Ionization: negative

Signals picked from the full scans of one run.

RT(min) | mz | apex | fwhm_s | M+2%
79.42 | 697.213 | 1.5e3 | 21 | -
79.42 | 991.694 | 1.5e3 | 33 | -
79.42 | 766.562 | 1.4e3 | 10 | -
79.42 | 822.570 | 1.4e3 | 24 | -
79.42 | 532.897 | 1.4e3 | 36 | -
79.44 | 785.472 | 8.5e3 | 31 | 13
79.44 | 593.055 | 2.1e3 | 61 | -
79.44 | 645.267 | 1.9e3 | 129 | -
79.44 | 466.275 | 1.6e3 | 28 | -
79.44 | 853.461 | 1.5e3 | 15 | -
79.47 | 231.638 | 3.0e3 | 376 | -
79.47 | 837.295 | 2.0e3 | 15 | -
79.47 | 579.396 | 1.9e3 | 45 | -
79.47 | 600.344 | 1.8e3 | 66 | -
79.47 | 490.913 | 1.8e3 | 12 | -
79.50 | 288.947 | 9.2e3 | 638 | -
79.50 | 599.271 | 3.4e3 | 162 | -
79.50 | 1119.280 | 2.3e3 | 15 | -
79.50 | 1013.576 | 2.2e3 | 8 | -
79.50 | 519.259 | 2.0e3 | 139 | -
79.53 | 592.052 | 5.0e3 | 336 | -
79.53 | 521.345 | 3.0e3 | 142 | -
79.53 | 1052.299 | 2.0e3 | 59 | -
79.53 | 994.941 | 1.5e3 | 17 | -
79.55 | 894.947 | 5.0e3 | 121 | -
79.55 | 594.359 | 3.0e3 | 43 | -
79.55 | 819.284 | 2.7e3 | 143 | -
79.55 | 905.552 | 1.7e3 | 25 | -
79.55 | 1221.842 | 1.3e3 | 22 | -
79.55 | 661.330 | 1.3e3 | 46 | -
79.58 | 533.390 | 1.2e4 | 142 | -
79.58 | 537.294 | 5.9e3 | 180 | -
79.58 | 343.791 | 1.9e3 | 20 | -
79.58 | 877.631 | 1.9e3 | 39 | -
79.58 | 706.253 | 1.8e3 | 30 | -
79.58 | 600.273 | 1.7e3 | 64 | -
79.58 | 1319.654 | 1.5e3 | 38 | -
79.58 | 437.667 | 1.3e3 | 34 | -
79.58 | 611.140 | 1.3e3 | 8 | -
79.61 | 543.208 | 3.3e3 | 216 | -
79.61 | 552.259 | 2.4e3 | 192 | -
79.61 | 506.380 | 1.6e3 | 38 | -
79.64 | 289.950 | 1.3e3 | 13 | -
79.64 | 326.890 | 1.3e3 | 13 | -
79.67 | 944.945 | 6.0e3 | 61 | -
79.67 | 517.358 | 2.4e3 | 26 | -
79.67 | 820.571 | 2.2e3 | 25 | -
79.67 | 548.850 | 2.0e3 | 23 | -
79.67 | 523.242 | 1.9e3 | 36 | -
79.67 | 389.256 | 1.3e3 | 49 | -
79.67 | 180.973 | 1.3e3 | 25 | -
79.69 | 688.584 | 1.5e4 | 183 | -
79.69 | 686.584 | 1.8e3 | 92 | -
79.69 | 530.968 | 1.6e3 | 44 | -
79.69 | 164.951 | 1.6e3 | 61 | -
79.69 | 466.275 | 1.5e3 | 20 | -
79.72 | 517.262 | 4.3e3 | 210 | -
79.72 | 109.481 | 2.9e3 | 48 | -
79.72 | 715.594 | 2.4e3 | 115 | -
79.72 | 110.480 | 2.1e3 | 104 | -
79.72 | 753.425 | 1.8e3 | 12 | -
79.72 | 653.324 | 1.7e3 | 12 | -
79.72 | 630.962 | 1.6e3 | 53 | -
79.72 | 680.344 | 1.3e3 | 68 | -
79.72 | 466.906 | 1.3e3 | 31 | -
79.75 | 221.963 | 4.2e3 | 210 | -
79.75 | 726.033 | 1.4e3 | 15 | -
79.78 | 286.950 | 1.4e4 | 674 | -
79.78 | 583.354 | 1.4e4 | 525 | -
79.78 | 565.344 | 9.0e3 | 187 | -
79.78 | 652.344 | 6.5e3 | 214 | -
79.78 | 1220.842 | 2.9e3 | 134 | -
79.78 | 579.305 | 2.3e3 | 185 | -
79.78 | 757.603 | 2.1e3 | 38 | -
79.78 | 1060.868 | 1.8e3 | 15 | -
79.78 | 1113.866 | 1.6e3 | 15 | -
79.78 | 822.570 | 1.4e3 | 17 | -
79.78 | 591.201 | 1.3e3 | 15 | -
79.80 | 505.376 | 4.6e3 | 185 | -
79.80 | 658.284 | 2.1e3 | 64 | -
79.80 | 601.268 | 2.0e3 | 108 | -
79.80 | 461.918 | 1.9e3 | 59 | -
79.80 | 756.571 | 1.9e3 | 48 | -
79.80 | 680.959 | 1.7e3 | 56 | -
79.80 | 154.426 | 1.7e3 | 17 | -
79.80 | 837.295 | 1.3e3 | 22 | -
79.83 | 160.957 | 1.4e4 | 18 | -
79.83 | 880.948 | 5.7e3 | 51 | -
79.83 | 944.322 | 5.2e3 | 171 | -
79.83 | 1044.879 | 4.0e3 | 141 | -
79.83 | 817.286 | 3.6e3 | 82 | -
79.83 | 1111.864 | 3.5e3 | 86 | -
79.83 | 701.542 | 2.8e3 | 108 | -
79.83 | 833.338 | 2.5e3 | 66 | -
79.83 | 538.351 | 2.4e3 | 82 | -
79.83 | 994.943 | 2.3e3 | 19 | -
79.83 | 729.282 | 2.1e3 | 66 | -
79.83 | 1117.283 | 2.1e3 | 132 | -
79.83 | 550.846 | 1.7e3 | 25 | -
79.83 | 742.306 | 1.7e3 | 61 | -
